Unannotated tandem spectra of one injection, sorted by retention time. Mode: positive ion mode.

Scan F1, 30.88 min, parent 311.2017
x = [69.071, 73.046, 129.068, 207.022, 207.046, 221.072, 248.174]
rel = [88, 199, 120, 1000, 101, 52, 221]

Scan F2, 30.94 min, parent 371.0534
x = [73.049, 129.056, 133.016, 149.048, 178.964, 222.938, 248.987, 250.968, 265.025, 267.001, 281.052, 285.014, 339.042, 355.069]
rel = [430, 64, 79, 108, 57, 114, 212, 512, 107, 1000, 181, 90, 73, 511]

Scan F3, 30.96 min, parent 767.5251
x = [73.072, 101.064, 147.100, 148.107, 233.134, 529.371, 530.375, 685.897, 750.486, 750.510, 750.544, 767.523]
rel = [14, 49, 117, 68, 48, 55, 57, 62, 65, 157, 65, 1000]

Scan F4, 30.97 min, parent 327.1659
x = [77.040, 80.974, 98.983, 137.022, 150.040, 151.062, 152.059, 168.059, 187.027, 215.024, 228.092, 251.044]
rel = [60, 46, 1000, 40, 84, 168, 465, 178, 47, 402, 233, 109]

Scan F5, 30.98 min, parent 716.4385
x = [89.060, 105.072, 133.082, 209.106, 221.141, 225.127, 269.158, 313.169, 507.296, 595.320, 595.364, 699.391, 699.425, 716.444]
rel = [59, 202, 152, 41, 28, 78, 224, 33, 85, 188, 138, 229, 331, 1000]

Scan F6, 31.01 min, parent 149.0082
x = [65.041, 93.034, 121.028]
rel = [1000, 296, 389]

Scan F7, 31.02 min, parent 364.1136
x = [56.970, 86.098, 111.015, 146.002, 161.992, 217.050, 218.053, 218.065, 262.046]
rel = [82, 50, 343, 131, 207, 559, 1000, 480, 263]

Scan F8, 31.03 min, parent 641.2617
x = [217.050, 235.065, 261.040, 363.113, 381.133, 641.259]
rel = [183, 58, 420, 1000, 110, 161]

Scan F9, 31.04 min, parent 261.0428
x = [54.990, 56.966, 57.938, 71.953, 111.009, 111.020, 113.029, 116.998, 131.038, 134.976, 144.997, 160.989, 217.048, 261.042]
rel = [61, 144, 83, 150, 244, 115, 174, 103, 94, 127, 394, 519, 1000, 44]

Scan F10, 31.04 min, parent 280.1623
x = [65.041, 93.035, 121.030, 122.032, 149.025, 150.027]
rel = [57, 62, 129, 95, 918, 1000]

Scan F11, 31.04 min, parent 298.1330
x = [113.026, 144.998, 160.991, 204.982, 208.040, 217.050, 235.066, 247.064, 249.993, 261.039, 261.060, 266.014, 266.030, 282.051]
rel = [245, 163, 584, 368, 137, 476, 457, 213, 385, 503, 131, 287, 221, 1000]

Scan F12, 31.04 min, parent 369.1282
x = [121.026, 149.027, 149.038, 151.014, 169.024, 238.922, 238.991, 257.011, 301.134]
rel = [42, 265, 46, 302, 74, 88, 1000, 61, 131]

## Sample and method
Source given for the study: vinegar
Mass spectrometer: Agilent 5977B,  TripleTOF5600
This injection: material: commercial vinegar
Study: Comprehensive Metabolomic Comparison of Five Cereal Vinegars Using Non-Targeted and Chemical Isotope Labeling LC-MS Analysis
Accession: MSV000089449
